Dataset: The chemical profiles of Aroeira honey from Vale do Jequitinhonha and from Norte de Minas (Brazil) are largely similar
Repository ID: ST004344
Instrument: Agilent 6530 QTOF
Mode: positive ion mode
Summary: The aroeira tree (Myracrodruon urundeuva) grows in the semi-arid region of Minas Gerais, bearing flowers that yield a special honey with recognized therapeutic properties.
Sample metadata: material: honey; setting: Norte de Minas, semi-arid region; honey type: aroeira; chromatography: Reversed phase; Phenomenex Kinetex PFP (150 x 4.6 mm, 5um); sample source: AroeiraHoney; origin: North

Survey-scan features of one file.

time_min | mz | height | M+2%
7.75 | 365.112 | 1.1e3 | -
7.75 | 135.080 | 1.1e3 | -
7.75 | 167.034 | 1.1e3 | -
7.75 | 129.100 | 1.1e3 | -
7.75 | 216.119 | 1.0e3 | -
7.76 | 266.140 | 1.8e3 | -
7.77 | 315.159 | 1.1e3 | -
7.78 | 100.933 | 1.9e3 | -
7.78 | 323.133 | 1.4e3 | -
7.78 | 303.143 | 1.1e3 | -
7.79 | 309.098 | 3.4e3 | -
7.79 | 127.024 | 9.8e2 | -
7.80 | 146.060 | 2.0e3 | -
7.80 | 319.132 | 1.3e3 | -
7.80 | 419.317 | 1.1e3 | -
7.80 | 150.113 | 9.9e2 | -
7.80 | 247.108 | 3.3e3 | -
7.80 | 262.136 | 2.1e3 | -
7.80 | 320.186 | 1.7e3 | -
7.80 | 308.172 | 1.6e3 | -
7.80 | 367.150 | 1.5e3 | -
7.80 | 376.082 | 1.0e3 | -
7.80 | 341.201 | 1.0e3 | -
7.81 | 240.943 | 2.9e3 | -
7.81 | 290.160 | 2.5e3 | -
7.81 | 277.096 | 1.4e3 | -
7.81 | 201.125 | 1.2e3 | -
7.81 | 363.120 | 1.2e3 | -
7.81 | 310.098 | 1.0e3 | -
7.82 | 333.105 | 2.6e3 | -
7.82 | 126.969 | 9.7e2 | -
7.83 | 123.099 | 1.2e3 | -
7.83 | 299.108 | 1.0e3 | -
7.84 | 244.944 | 1.9e3 | -
7.84 | 347.086 | 9.9e2 | -
7.85 | 338.141 | 1.4e3 | -
7.85 | 114.949 | 1.3e3 | -
7.85 | 140.958 | 1.2e3 | -
7.86 | 158.060 | 2.7e3 | -
7.86 | 308.170 | 1.5e3 | -
